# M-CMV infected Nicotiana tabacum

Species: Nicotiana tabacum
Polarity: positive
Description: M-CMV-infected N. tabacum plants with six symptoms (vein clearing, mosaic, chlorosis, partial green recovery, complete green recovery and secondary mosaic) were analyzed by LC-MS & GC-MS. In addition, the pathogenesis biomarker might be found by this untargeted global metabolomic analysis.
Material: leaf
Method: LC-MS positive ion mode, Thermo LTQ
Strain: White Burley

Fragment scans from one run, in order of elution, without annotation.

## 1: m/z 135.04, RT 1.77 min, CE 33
Ion m/z            Relative intensity
-------------------------------------
88.08              16
88.98              999
106.91             18
117.02             11
135.05             135

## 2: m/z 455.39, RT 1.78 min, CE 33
Ion m/z            Relative intensity
-------------------------------------
143.25             131
143.97             194
156.03             98
158.09             272
159.14             42
160.20             48
167.08             35
168.16             199
170.11             273
171.23             68
172.20             36
174.26             130
182.13             104
186.09             528
187.06             113
190.04             46
198.10             136
199.53             44
200.18             250
204.15             999
205.18             98
216.21             871
217.23             151
218.24             48
219.23             39
234.12             388
235.08             38
242.12             37
245.09             59
246.19             57
378.66             36
408.82             48
410.25             36
436.28             38
437.21             83
445.73             42

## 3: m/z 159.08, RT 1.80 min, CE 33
Ion m/z            Relative intensity
-------------------------------------
102.01             8
131.02             162
132.04             10
139.94             13
141.09             33
142.09             8
158.95             999

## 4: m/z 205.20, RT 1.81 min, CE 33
Ion m/z            Relative intensity
-------------------------------------
149.03             99
159.06             10
168.93             61
170.00             274
174.09             34
186.09             316
187.07             999
188.00             52

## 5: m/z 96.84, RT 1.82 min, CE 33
Ion m/z            Relative intensity
-------------------------------------
68.91              7
78.95              8
96.94              999

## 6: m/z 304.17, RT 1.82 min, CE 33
Ion m/z            Relative intensity
-------------------------------------
111.05             21
185.10             12
199.09             174
217.08             52
220.17             56
258.09             68
259.04             25
275.87             23
286.04             135
286.96             999

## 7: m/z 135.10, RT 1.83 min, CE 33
Ion m/z            Relative intensity
-------------------------------------
88.94              999
106.89             17
116.95             13
135.11             171

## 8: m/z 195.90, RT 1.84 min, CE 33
Ion m/z            Relative intensity
-------------------------------------
133.04             10
138.06             26
163.21             140
164.00             999
177.18             52
178.09             35
179.12             25
180.91             15
181.75             54

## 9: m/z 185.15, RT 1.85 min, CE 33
Ion m/z            Relative intensity
-------------------------------------
109.90             20
133.94             999
139.08             12
149.08             11
157.00             11
165.93             37
166.99             96
167.95             56

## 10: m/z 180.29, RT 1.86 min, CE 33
Ion m/z            Relative intensity
-------------------------------------
123.02             20
132.03             100
133.00             592
134.07             775
135.07             165
136.13             18
137.12             16
144.75             12
148.00             57
148.94             13
150.96             21
152.02             17
160.92             71
161.99             104
163.02             999
180.14             22

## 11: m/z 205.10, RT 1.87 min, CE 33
Ion m/z            Relative intensity
-------------------------------------
149.00             120
168.84             76
170.01             290
171.95             11
174.04             18
186.14             370
187.13             999
188.16             57

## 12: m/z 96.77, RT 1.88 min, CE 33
Ion m/z            Relative intensity
-------------------------------------
95.89              426
96.96              999

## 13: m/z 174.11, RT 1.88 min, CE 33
Ion m/z            Relative intensity
-------------------------------------
125.35             11
126.19             159
127.09             669
128.08             999
155.09             19
156.08             48
157.19             47

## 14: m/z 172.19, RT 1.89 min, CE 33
Ion m/z            Relative intensity
-------------------------------------
123.88             57
125.02             357
126.06             999
126.99             573
154.05             33
154.99             50
156.05             32

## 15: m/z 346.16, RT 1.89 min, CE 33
Ion m/z            Relative intensity
-------------------------------------
125.01             10
126.01             44
127.04             39
128.05             43
171.21             32
172.12             805
173.06             780
174.07             999
175.24             35
183.13             12

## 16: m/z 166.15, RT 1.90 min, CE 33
Ion m/z            Relative intensity
-------------------------------------
119.92             999
149.01             42

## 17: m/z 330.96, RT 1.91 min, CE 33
Ion m/z            Relative intensity
-------------------------------------
120.08             88
166.00             999

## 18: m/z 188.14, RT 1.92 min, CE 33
Ion m/z            Relative intensity
-------------------------------------
88.01              71
94.88              16
98.94              16
106.08             18
111.04             41
113.93             34
114.86             13
126.90             55
128.02             15
128.90             12
133.09             20
136.92             13
141.18             31
142.11             24
143.05             31
144.05             18
145.20             38
147.06             17
151.33             79
151.98             167
153.08             51
154.95             518
155.86             239
156.81             19
159.13             45
160.08             31
160.95             32
166.86             36
169.01             390
169.94             999
170.98             813
172.01             23
172.97             59
173.89             34
186.53             20
188.35             23

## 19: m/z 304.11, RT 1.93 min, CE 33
Ion m/z            Relative intensity
-------------------------------------
111.02             27
199.13             230
286.34             313
287.01             999

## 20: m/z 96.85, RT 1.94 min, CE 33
Ion m/z            Relative intensity
-------------------------------------
95.95              474
96.96              999

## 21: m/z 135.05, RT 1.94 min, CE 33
Ion m/z            Relative intensity
-------------------------------------
88.94              999
107.06             28
116.93             12
135.02             202

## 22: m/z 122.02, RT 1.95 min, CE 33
Ion m/z            Relative intensity
-------------------------------------
104.93             999
121.96             279

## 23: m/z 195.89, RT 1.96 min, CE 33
Ion m/z            Relative intensity
-------------------------------------
122.05             299
123.08             10
133.09             10
150.04             209
163.90             999
177.01             41
178.02             24
179.01             18
181.86             35

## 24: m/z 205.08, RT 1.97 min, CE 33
Ion m/z            Relative intensity
-------------------------------------
122.04             46
148.98             62
159.09             15
168.40             17
169.20             75
170.05             274
186.02             429
186.99             999
188.11             54

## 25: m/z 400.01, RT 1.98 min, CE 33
Ion m/z            Relative intensity
-------------------------------------
122.08             999
148.88             26
204.91             22
278.99             301
382.55             12

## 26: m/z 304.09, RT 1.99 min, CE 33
Ion m/z            Relative intensity
-------------------------------------
104.98             14
111.08             18
122.03             30
199.04             203
271.07             10
285.21             23
286.90             999

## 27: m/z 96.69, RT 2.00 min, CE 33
Ion m/z            Relative intensity
-------------------------------------
95.89              569
96.96              999

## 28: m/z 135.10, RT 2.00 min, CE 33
Ion m/z            Relative intensity
-------------------------------------
88.99              999
106.96             24
116.90             13
135.06             176

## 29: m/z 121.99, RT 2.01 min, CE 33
Ion m/z            Relative intensity
-------------------------------------
60.95              16
92.88              11
104.04             21
104.93             999
122.01             358

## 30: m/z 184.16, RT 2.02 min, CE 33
Ion m/z            Relative intensity
-------------------------------------
123.98             215
125.14             13
137.06             12
165.13             25
166.15             80
167.02             999
168.07             48

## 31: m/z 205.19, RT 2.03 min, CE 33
Ion m/z            Relative intensity
-------------------------------------
133.05             13
149.03             70
168.34             10
169.04             95
170.02             309
174.12             16
186.03             422
187.11             999
187.89             71

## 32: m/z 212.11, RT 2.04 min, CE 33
Ion m/z            Relative intensity
-------------------------------------
193.16             15
194.24             31
195.08             999

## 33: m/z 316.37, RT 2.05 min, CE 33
Ion m/z            Relative intensity
-------------------------------------
159.05             36
176.07             126
184.18             29
216.09             999
217.08             107
260.09             49

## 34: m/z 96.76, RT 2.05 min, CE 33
Ion m/z            Relative intensity
-------------------------------------
95.92              492
96.99              999

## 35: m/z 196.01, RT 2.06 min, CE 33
Ion m/z            Relative intensity
-------------------------------------
88.99              15
120.93             14
133.00             21
163.29             213
164.00             999
177.17             56
178.21             48
179.10             54
181.77             52

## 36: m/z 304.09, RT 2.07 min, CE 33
Ion m/z            Relative intensity
-------------------------------------
111.13             32
199.14             234
285.47             46
286.42             285
287.04             999

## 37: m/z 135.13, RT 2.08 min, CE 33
Ion m/z            Relative intensity
-------------------------------------
88.26              39
88.89              999
106.91             31
117.01             15
135.02             202

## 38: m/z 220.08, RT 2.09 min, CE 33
Ion m/z            Relative intensity
-------------------------------------
71.90              22
89.84              333
116.08             34
174.01             38
184.01             244
202.11             999
203.15             13

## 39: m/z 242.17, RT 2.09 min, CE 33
Ion m/z            Relative intensity
-------------------------------------
112.05             360
113.00             14
153.11             437
154.00             15
171.11             18
194.22             16
196.20             11
222.95             31
224.02             999
225.07             100

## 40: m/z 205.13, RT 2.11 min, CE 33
Ion m/z            Relative intensity
-------------------------------------
148.98             71
169.01             93
170.11             267
174.13             14
177.19             11
186.08             378
187.02             999
187.97             56
